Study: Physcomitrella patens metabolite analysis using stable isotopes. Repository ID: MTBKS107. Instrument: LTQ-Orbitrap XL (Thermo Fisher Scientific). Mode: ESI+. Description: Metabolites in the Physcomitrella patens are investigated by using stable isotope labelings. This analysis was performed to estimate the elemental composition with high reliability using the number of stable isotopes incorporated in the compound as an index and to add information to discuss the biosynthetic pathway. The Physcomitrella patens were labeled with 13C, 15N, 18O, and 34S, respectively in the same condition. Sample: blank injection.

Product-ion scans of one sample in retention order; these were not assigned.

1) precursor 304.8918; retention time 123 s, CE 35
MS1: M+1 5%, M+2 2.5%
{"msms": [[263.861,100],[258.919,61],[281.837,13],[287.006,3]]}

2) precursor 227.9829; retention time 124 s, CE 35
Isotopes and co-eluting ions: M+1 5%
{"msms": [[186.922,100]]}

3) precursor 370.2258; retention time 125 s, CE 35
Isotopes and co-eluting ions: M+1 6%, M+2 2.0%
{"msms": [[328.866,100],[325.061,52],[324.090,47],[351.971,40],[355.115,40],[346.743,31],[326.143,23],[353.141,19],[351.115,17],[310.717,17],[283.356,15],[307.182,11],[334.905,9],[281.867,9],[341.811,9],[343.078,9],[355.995,9],[279.860,8],[327.031,7],[297.896,7],[362.171,6],[233.052,4],[275.919,4],[287.114,4],[208.020,4],[365.139,4],[261.822,3],[204.206,3]]}

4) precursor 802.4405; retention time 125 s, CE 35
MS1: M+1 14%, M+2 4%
{"msms": [[591.303,100],[755.508,66],[770.492,45],[765.522,35],[664.727,21],[666.694,12]]}

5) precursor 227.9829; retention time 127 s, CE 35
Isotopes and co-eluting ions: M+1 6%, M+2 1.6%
{"msms": [[186.967,100]]}

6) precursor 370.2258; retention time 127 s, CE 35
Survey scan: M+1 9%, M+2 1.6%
{"msms": [[328.977,100],[352.055,34],[324.989,32],[311.252,21],[354.992,21],[324.044,19],[346.359,19],[327.954,15],[310.261,11],[327.168,11],[351.392,9],[355.973,7],[306.917,7],[353.200,5],[241.981,5],[314.276,4],[254.070,4],[283.163,4],[338.136,4],[249.273,3],[289.886,3],[326.201,3],[256.215,3],[297.843,3],[347.081,2],[349.267,2],[343.173,2],[174.955,2]]}

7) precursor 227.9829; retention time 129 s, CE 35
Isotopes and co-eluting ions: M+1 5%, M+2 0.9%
{"msms": [[186.921,100]]}

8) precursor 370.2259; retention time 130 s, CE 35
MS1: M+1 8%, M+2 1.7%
{"msms": [[328.905,100],[325.055,40],[324.068,31],[354.950,24],[352.259,22],[353.180,18],[335.048,12],[310.253,10],[311.025,9],[347.927,8],[329.805,6],[223.857,6],[355.936,6],[366.684,6],[327.271,5],[289.786,5],[345.803,5],[311.902,5],[347.294,4],[353.990,3],[325.866,3],[309.028,3],[338.953,3],[187.143,3],[202.083,3],[250.037,2],[291.217,2],[194.968,2]]}

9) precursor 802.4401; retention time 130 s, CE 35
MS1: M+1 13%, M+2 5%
{"msms": [[771.148,100],[674.512,67],[761.096,52],[541.278,47],[616.447,29]]}

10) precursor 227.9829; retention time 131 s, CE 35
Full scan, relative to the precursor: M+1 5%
{"msms": [[186.939,100]]}

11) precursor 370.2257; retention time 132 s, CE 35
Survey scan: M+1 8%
{"msms": [[329.107,100],[325.158,65],[351.869,60],[311.266,56],[324.148,46],[354.907,23],[334.824,23],[307.066,22],[330.023,21],[353.772,21],[326.740,16],[347.108,15],[310.250,11],[194.181,10],[298.036,9],[177.085,9],[175.930,9],[227.250,8],[159.095,8],[282.040,7],[242.918,7],[347.970,7],[342.273,7],[269.077,6],[308.104,6],[213.757,6],[338.694,6],[283.272,5]]}

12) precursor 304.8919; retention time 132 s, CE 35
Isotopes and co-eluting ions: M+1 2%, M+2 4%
{"msms": [[263.892,100],[258.880,62],[276.770,15],[281.832,14],[281.154,3]]}

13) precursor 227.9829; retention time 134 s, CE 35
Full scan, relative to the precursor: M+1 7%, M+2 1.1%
{"msms": [[186.975,100]]}

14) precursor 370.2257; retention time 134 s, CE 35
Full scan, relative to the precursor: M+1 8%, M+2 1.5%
{"msms": [[328.802,100],[351.856,37],[352.717,27],[311.278,22],[325.115,21],[346.666,20],[354.916,20],[297.969,15],[282.692,12],[350.030,10],[327.023,9],[279.836,8],[310.058,8],[256.994,8],[306.960,8],[341.365,7],[290.699,7],[334.795,7],[349.092,7],[367.752,5],[234.168,4],[345.142,4],[293.727,4],[353.870,4],[355.927,3],[325.957,3],[342.288,3],[317.953,3]]}

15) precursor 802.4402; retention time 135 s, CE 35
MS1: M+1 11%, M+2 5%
{"msms": [[712.039,100],[633.278,44],[657.055,14]]}

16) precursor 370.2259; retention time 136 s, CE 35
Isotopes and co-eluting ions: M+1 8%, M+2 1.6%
{"msms": [[329.053,100],[351.861,45],[325.111,42],[355.054,26],[324.096,24],[328.400,16],[310.928,13],[327.227,13],[346.856,10],[359.804,9],[335.139,8],[329.986,8],[349.976,6],[309.898,6],[334.350,6],[313.295,6],[279.923,6],[366.712,5],[326.182,4],[342.157,4],[278.256,4],[265.971,4],[215.246,3],[287.900,2],[297.237,2],[250.842,2],[349.198,2]]}

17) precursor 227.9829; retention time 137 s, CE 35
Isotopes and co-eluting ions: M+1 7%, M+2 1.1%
{"msms": [[186.980,100]]}

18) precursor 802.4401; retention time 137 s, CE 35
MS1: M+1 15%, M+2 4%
{"msms": [[734.623,100],[676.110,85],[680.868,54]]}

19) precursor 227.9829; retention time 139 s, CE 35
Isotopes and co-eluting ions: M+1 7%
{"msms": [[187.041,100]]}

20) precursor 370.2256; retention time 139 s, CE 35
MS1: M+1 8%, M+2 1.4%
{"msms": [[328.849,100],[325.043,47],[351.800,46],[324.187,34],[354.982,28],[311.295,25],[327.163,24],[329.955,14],[353.043,13],[177.028,9],[356.044,8],[307.290,8],[347.686,7],[289.329,6],[280.353,6],[346.831,6],[255.082,5],[326.297,5],[310.356,5],[313.193,5],[283.124,4],[345.765,4],[261.236,4],[298.104,4],[312.192,4],[335.065,4],[218.929,4],[290.021,4]]}

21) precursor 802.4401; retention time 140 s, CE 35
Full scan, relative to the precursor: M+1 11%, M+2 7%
{"msms": [[739.076,100],[731.682,60],[626.544,29],[665.704,20]]}

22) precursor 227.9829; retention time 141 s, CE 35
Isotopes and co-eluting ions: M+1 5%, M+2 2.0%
{"msms": [[186.967,100]]}

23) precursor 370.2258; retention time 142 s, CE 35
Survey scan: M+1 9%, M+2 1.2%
{"msms": [[329.024,100],[328.281,35],[351.896,27],[324.105,23],[325.088,22],[354.811,19],[311.272,18],[307.309,17],[351.140,16],[357.938,8],[327.078,8],[341.702,8],[310.149,7],[353.232,7],[248.083,7],[330.051,7],[346.714,7],[282.992,7],[343.021,6],[278.084,6],[333.021,6],[176.928,5],[279.959,5],[349.922,5],[215.050,4],[194.036,4],[312.021,3],[277.190,3]]}

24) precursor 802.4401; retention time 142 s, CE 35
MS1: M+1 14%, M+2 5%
{"msms": [[756.587,100],[749.356,80],[608.325,54],[658.261,45],[755.924,41],[673.976,37],[785.546,34],[632.623,32],[772.381,28],[654.853,12]]}

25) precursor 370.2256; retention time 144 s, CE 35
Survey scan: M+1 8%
{"msms": [[329.063,100],[354.846,36],[328.387,35],[351.820,32],[311.236,31],[346.657,19],[327.174,15],[279.939,14],[261.773,13],[355.791,11],[368.078,9],[332.091,8],[295.882,8],[310.176,8],[289.718,7],[316.026,6],[314.188,6],[341.978,6],[321.796,6],[255.127,6],[299.107,5],[260.918,5],[267.971,5],[332.823,4],[317.094,4],[282.127,4],[337.699,4],[352.944,4]]}

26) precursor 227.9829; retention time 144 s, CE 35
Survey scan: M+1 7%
{"msms": [[186.927,100]]}

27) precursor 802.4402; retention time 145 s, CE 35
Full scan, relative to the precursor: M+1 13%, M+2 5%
{"msms": [[755.290,100],[764.719,47],[475.982,45]]}

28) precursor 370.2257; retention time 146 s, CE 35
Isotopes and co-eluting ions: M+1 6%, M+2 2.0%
{"msms": [[328.860,100],[325.035,58],[351.910,33],[323.993,26],[355.059,19],[355.865,19],[310.229,17],[346.753,16],[353.023,15],[350.083,14],[334.923,13],[280.121,11],[312.355,11],[325.833,10],[278.055,10],[326.717,9],[340.037,9],[314.735,8],[248.055,8],[329.851,7],[342.952,6],[341.935,6],[293.868,6],[300.205,5],[349.168,4],[193.945,4],[297.895,4],[334.167,4]]}

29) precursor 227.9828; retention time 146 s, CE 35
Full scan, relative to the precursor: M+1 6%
{"msms": [[187.014,100]]}

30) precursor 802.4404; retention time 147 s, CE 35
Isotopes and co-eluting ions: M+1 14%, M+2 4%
{"msms": [[520.053,100],[765.348,86]]}
